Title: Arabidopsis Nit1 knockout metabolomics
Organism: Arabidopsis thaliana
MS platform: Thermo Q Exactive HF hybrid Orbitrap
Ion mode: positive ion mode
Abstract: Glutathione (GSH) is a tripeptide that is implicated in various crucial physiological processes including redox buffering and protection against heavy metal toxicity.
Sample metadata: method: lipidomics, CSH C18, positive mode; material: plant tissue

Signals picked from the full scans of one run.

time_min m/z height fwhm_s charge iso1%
4.30 153.6224 8.0e5 3 - -
4.30 543.4055 1.4e6 3 - -
4.30 128.0621 5.4e5 3 - -
4.30 198.8896 4.3e5 3 - -
4.30 198.8947 3.7e5 2 - -
4.31 819.5724 3.7e6 5 - -
4.31 757.5257 3.3e6 3 - -
4.31 630.5085 2.2e6 2 - -
4.31 862.6416 2.0e6 3 1 37
4.32 417.3157 2.0e6 3 - -
4.33 425.8019 3.0e6 2 2 55
4.33 800.5289 7.3e5 2 - -
4.33 143.3727 6.6e5 3 - -
4.34 767.4853 2.2e6 2 1 57
4.34 190.6288 1.2e6 2 - -
4.34 143.3695 9.8e5 3 - -
4.34 918.6147 9.0e5 2 - -
4.34 813.4942 6.8e5 3 - -
4.34 190.6341 6.7e5 2 - -
4.34 790.5618 1.5e6 2 1 47
4.35 392.2881 1.8e6 16 - -
4.35 767.5462 1.8e6 4 - -
4.35 447.3479 6.7e5 3 - -
4.35 556.4580 6.3e5 3 - -
4.35 143.8767 4.7e5 3 - -
4.35 209.0810 4.7e5 2 - -
4.35 857.5172 8.1e5 3 1 61
4.35 143.8734 6.1e5 2 - -
4.35 213.1366 5.0e5 3 - -
4.35 569.4358 4.7e5 4 - -
4.35 201.6393 3.6e5 2 - -
4.36 597.4880 2.0e6 3 1 53
4.37 184.6289 3.1e6 3 - -
4.37 184.8744 2.0e6 3 - -
4.37 184.8796 1.4e6 3 - -
4.37 214.1010 9.9e5 7 - -
4.37 185.1252 5.0e5 3 - -
4.37 641.5151 2.6e6 2 1 43
4.37 245.6579 3.1e5 2 - -
4.38 716.5688 2.6e6 3 1 47
4.38 779.5428 4.4e5 4 - -
4.38 376.3429 3.8e5 8 - -
4.38 825.6140 3.5e5 2 - -
4.39 411.7864 1.0e6 5 2 70
4.39 462.1474 4.0e5 2 - -
4.39 774.5659 4.0e5 3 - -
4.39 438.5038 1.2e6 2 1 36
4.39 944.6326 1.1e6 2 1 44
4.39 549.4888 1.0e6 3 1 34
4.39 926.5365 4.8e5 4 - -
4.40 760.4876 3.6e6 2 1 49
4.40 930.6168 1.9e6 2 1 53
4.40 131.1626 1.1e6 7 - -
4.40 949.5876 7.4e5 4 - -
4.40 214.0743 5.9e5 5 - -
4.40 182.6315 4.6e5 2 - -
4.40 702.5038 4.2e5 5 - -
4.40 341.3058 4.1e5 3 - -
4.40 759.5045 3.6e5 3 - -
4.41 194.1543 1.8e6 15 - -
4.41 156.1134 8.2e5 11 - -
4.41 216.0952 8.0e5 14 - -
4.41 258.0979 5.5e5 10 - -
4.42 935.5721 2.1e6 3 1 48
4.42 187.0619 8.0e5 10 - -
4.42 187.0578 4.9e5 7 - -
4.42 302.1451 3.9e5 4 - -
4.42 785.5190 1.4e6 4 1 53
4.42 905.5804 1.4e6 3 1 42
4.42 601.5200 1.4e6 3 1 38
4.42 911.5725 8.6e5 3 1 60
4.42 861.5494 5.5e5 3 - -
4.42 129.1024 3.8e5 7 - -
4.43 878.5773 1.1e6 4 1 53
4.43 799.5256 9.6e5 4 - -
4.43 300.1450 8.7e5 11 - -
4.43 883.5326 5.8e5 3 1 71
4.43 188.0551 5.1e5 8 - -
4.43 716.2307 3.8e5 2 1 59
4.43 144.1749 3.3e5 12 - -
4.43 776.5481 3.1e5 3 - -
4.44 324.2174 3.5e6 6 - -
4.44 700.4929 2.9e6 4 1 44
4.44 301.1414 2.5e6 4 - -
4.44 782.4986 1.2e6 3 1 36
4.44 769.4886 1.1e6 4 - -
4.44 722.4750 5.2e5 3 1 38
4.44 804.4785 3.9e5 2 1 42
4.45 404.7786 3.0e6 3 2 53
4.45 808.5501 2.4e6 3 1 44
4.45 214.0804 1.5e6 7 - -
4.45 214.1021 1.3e6 10 - -
4.45 214.0779 1.3e6 15 - -
4.45 159.0306 7.1e5 12 - -
4.45 413.2670 6.0e5 4 1 29
4.45 160.0230 4.9e5 9 - -
4.45 233.1125 4.3e5 9 - -
4.45 212.0746 3.9e5 7 - -
4.45 259.1477 3.4e5 4 - -
4.45 214.0320 3.2e5 6 - -
